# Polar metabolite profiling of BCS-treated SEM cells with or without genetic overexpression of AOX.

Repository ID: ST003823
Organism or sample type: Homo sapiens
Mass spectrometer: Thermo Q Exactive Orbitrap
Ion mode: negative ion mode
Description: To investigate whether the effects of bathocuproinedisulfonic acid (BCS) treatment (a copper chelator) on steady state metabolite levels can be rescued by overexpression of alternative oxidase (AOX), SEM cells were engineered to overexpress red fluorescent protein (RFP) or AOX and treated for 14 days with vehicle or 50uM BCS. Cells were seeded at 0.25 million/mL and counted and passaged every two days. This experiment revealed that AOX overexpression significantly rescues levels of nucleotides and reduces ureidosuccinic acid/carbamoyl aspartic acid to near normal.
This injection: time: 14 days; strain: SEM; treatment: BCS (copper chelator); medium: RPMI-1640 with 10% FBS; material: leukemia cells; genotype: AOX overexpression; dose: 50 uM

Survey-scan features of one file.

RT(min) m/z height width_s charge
7.79 407.063 1.4e5 36 -
7.79 243.051 1.3e5 23 -
7.79 197.996 1.1e5 8 -
7.79 505.064 1.0e5 16 1
7.79 249.149 8.7e4 42 -
7.79 404.064 6.3e4 20 -
7.81 401.057 4.8e5 46 -
7.81 341.832 6.3e4 9 -
7.81 364.053 1.7e5 26 -
7.81 201.040 1.5e5 29 -
7.81 404.044 1.2e5 23 -
7.81 197.977 1.2e5 23 -
7.81 419.988 8.9e4 30 -
7.81 397.079 8.7e4 14 1
7.81 325.998 6.4e4 14 -
7.81 426.057 6.3e4 24 -
7.83 270.946 9.3e5 9 1
7.84 75.009 1.0e6 57 -
7.84 382.063 2.9e5 20 -
7.84 341.975 2.3e5 21 -
7.84 379.069 2.3e5 16 -
7.84 191.039 2.2e5 30 -
7.84 80.917 1.5e5 11 -
7.84 78.919 1.4e5 9 -
7.84 229.986 1.3e5 3 -
7.84 367.989 7.1e4 23 -
7.84 409.063 6.2e4 14 -
7.86 402.061 6.3e4 47 -
7.86 179.056 1.5e5 17 -
7.86 259.046 1.4e5 38 -
7.86 386.034 7.8e4 15 -
7.86 151.997 7.4e4 18 -
7.86 342.045 6.6e4 22 -
7.86 130.998 6.3e4 35 -
7.86 270.008 6.1e4 6 -
7.89 365.993 1.4e6 27 1
7.89 99.009 1.2e6 12 -
7.89 403.061 2.0e5 17 -
7.89 422.003 1.4e5 38 -
7.89 197.996 1.1e5 9 -
7.89 578.931 9.5e4 10 1
7.89 563.949 8.6e4 17 -
7.89 297.883 7.7e4 11 -
7.89 422.055 6.4e4 23 -
7.89 100.040 6.1e4 26 -
7.91 364.991 1.0e6 3 -
7.91 138.986 6.8e5 6 -
7.91 229.986 3.1e5 3 1
7.91 586.992 1.9e5 4 -
7.91 274.000 1.7e5 4 -
7.91 260.993 1.7e5 3 -
7.91 276.987 1.5e5 5 -
7.91 625.951 1.2e5 5 -
7.91 275.979 9.7e4 5 -
7.91 235.170 8.2e4 39 -
7.91 168.984 8.2e4 33 -
7.91 153.991 7.8e4 6 -
7.91 81.046 7.3e4 39 -
7.91 93.001 6.2e4 20 -
7.94 207.015 8.2e4 39 -
7.96 295.885 9.9e4 14 -
7.97 96.970 7.9e5 6 -
7.97 380.052 5.6e5 15 -
7.97 380.065 5.5e5 13 -
7.97 378.049 3.9e5 15 -
7.97 382.051 3.3e5 12 -
7.97 351.074 2.1e5 11 -
7.97 477.069 1.6e5 11 1
7.97 86.025 1.3e5 32 -
7.97 96.977 1.2e5 51 -
7.97 185.112 9.8e4 51 -
7.97 433.080 8.1e4 12 -
7.97 277.943 8.0e4 5 -
7.97 229.958 7.5e4 9 -
7.99 362.053 3.6e5 18 -
7.99 74.991 1.6e5 48 -
7.99 95.980 1.6e5 51 -
7.99 327.047 1.5e5 8 -
7.99 331.049 8.1e4 26 -
7.99 344.977 8.0e4 9 -
7.99 402.991 6.4e4 8 -
7.99 141.092 6.2e4 8 -
8.01 364.991 1.4e6 3 -
8.01 260.992 2.1e5 3 -
8.01 274.000 1.7e5 4 -
8.01 350.976 1.4e5 3 -
8.01 229.986 1.1e5 5 -
8.01 335.001 7.6e4 8 -
8.01 321.985 6.8e4 5 -
8.01 320.063 6.6e4 10 -
8.02 362.040 9.3e5 16 -
8.02 287.052 8.4e5 9 1
8.02 111.020 2.7e5 12 -
8.02 345.027 1.6e5 13 1
8.02 376.050 1.4e5 20 -
8.02 393.049 1.3e5 12 -
8.02 247.994 1.1e5 9 -
8.02 361.057 9.5e4 11 -
8.02 319.048 7.0e4 8 -
8.04 353.008 3.9e5 9 1
8.04 160.991 6.6e5 18 -
8.04 135.945 9.0e4 57 -
8.04 262.018 7.2e4 9 -
8.07 71.014 3.4e5 27 -
8.07 220.983 1.9e5 11 -
8.07 377.053 1.4e5 11 -
8.07 379.033 1.2e5 16 -
8.07 290.056 1.2e5 7 -
8.07 397.007 8.7e4 15 -
8.07 130.981 7.3e4 12 -
8.09 377.034 2.3e5 11 -
8.09 315.033 1.7e5 15 -
8.09 349.039 6.5e5 9 -
8.09 349.014 4.9e5 10 1
8.09 305.024 2.2e5 10 1
8.09 266.998 2.0e5 11 -
8.09 395.044 1.6e5 12 1
8.09 200.020 1.1e5 11 -
8.09 163.078 1.0e5 14 -
8.09 331.053 9.3e4 6 -
8.09 157.037 8.8e4 9 -
8.09 535.052 7.4e4 8 -
8.09 84.009 7.4e4 27 -
8.11 367.069 2.0e5 9 -
8.11 421.074 7.5e4 8 -
8.12 369.013 6.8e5 6 1
8.12 104.007 6.3e5 12 -
8.12 167.021 3.4e5 11 -
8.12 446.990 3.2e5 6 1
8.12 373.062 2.9e5 15 1
8.12 195.811 2.9e5 24 -
8.12 226.985 1.3e5 8 -
8.12 133.014 1.3e5 67 -
8.12 105.008 1.3e5 11 -
8.12 277.056 1.1e5 19 -
8.12 374.112 8.6e4 12 -
8.12 474.985 7.0e4 12 -
8.12 102.976 6.8e4 8 -
8.12 85.010 6.4e4 12 -
8.12 382.983 6.3e4 8 -
8.14 291.053 4.1e5 8 -
8.14 394.009 8.9e4 12 -
8.14 359.048 7.3e4 8 -
8.14 322.998 6.4e4 6 -
8.14 87.009 1.1e6 11 -
8.14 211.001 6.7e5 9 -
8.14 365.054 5.9e5 17 1
8.14 197.808 5.6e5 17 -
8.14 263.058 4.9e5 9 -
8.14 163.032 4.7e5 12 -
8.14 380.986 4.3e5 9 -
8.14 341.018 4.0e5 7 1
8.14 195.051 3.9e5 11 -
8.14 163.019 3.4e5 8 -
8.14 353.036 2.5e5 9 -
8.14 329.073 2.3e5 6 -
8.14 189.021 2.0e5 12 -
8.14 199.805 2.0e5 24 -
8.14 173.082 1.7e5 12 -
8.14 163.081 1.7e5 11 -
8.14 73.029 1.7e5 97 -
8.14 338.077 1.6e5 9 -
8.14 257.041 1.6e5 8 -
8.14 103.000 1.6e5 6 -
8.14 201.052 1.4e5 14 -
8.14 364.057 1.3e5 15 -
8.14 350.042 1.2e5 8 -
8.14 293.069 1.1e5 6 -
8.14 396.971 9.6e4 6 -
8.14 371.029 9.1e4 5 -
8.14 175.013 8.9e4 17 -
8.14 365.013 7.9e4 9 -
8.14 340.991 6.5e4 3 -
8.14 561.989 6.2e4 6 -
8.14 280.983 6.2e4 5 -
8.14 269.014 6.2e4 8 -
8.16 339.074 5.4e5 8 1
8.17 351.056 9.5e4 6 -
8.17 418.995 7.9e4 9 -
8.19 307.085 6.6e4 9 -
8.19 381.986 6.2e4 15 -
8.19 357.068 3.3e5 7 -
8.19 155.000 2.9e5 6 -
8.19 92.928 1.8e5 10 -
8.19 321.064 9.8e4 18 -
8.19 198.986 8.8e4 6 -
8.19 167.988 8.3e4 6 -
8.19 243.051 6.1e4 6 -
8.21 369.067 6.7e4 10 -
8.22 249.025 1.0e6 18 -
8.22 213.981 6.5e5 41 -
8.22 299.062 3.1e5 6 -
8.22 350.054 2.4e5 10 -
8.22 271.067 2.3e5 3 -
8.22 313.023 2.2e5 6 -
8.22 239.003 2.2e5 7 -
8.22 101.004 2.1e5 7 -
8.22 349.058 1.7e5 6 -
8.22 183.006 1.4e5 19 -
8.22 161.026 1.3e5 7 -
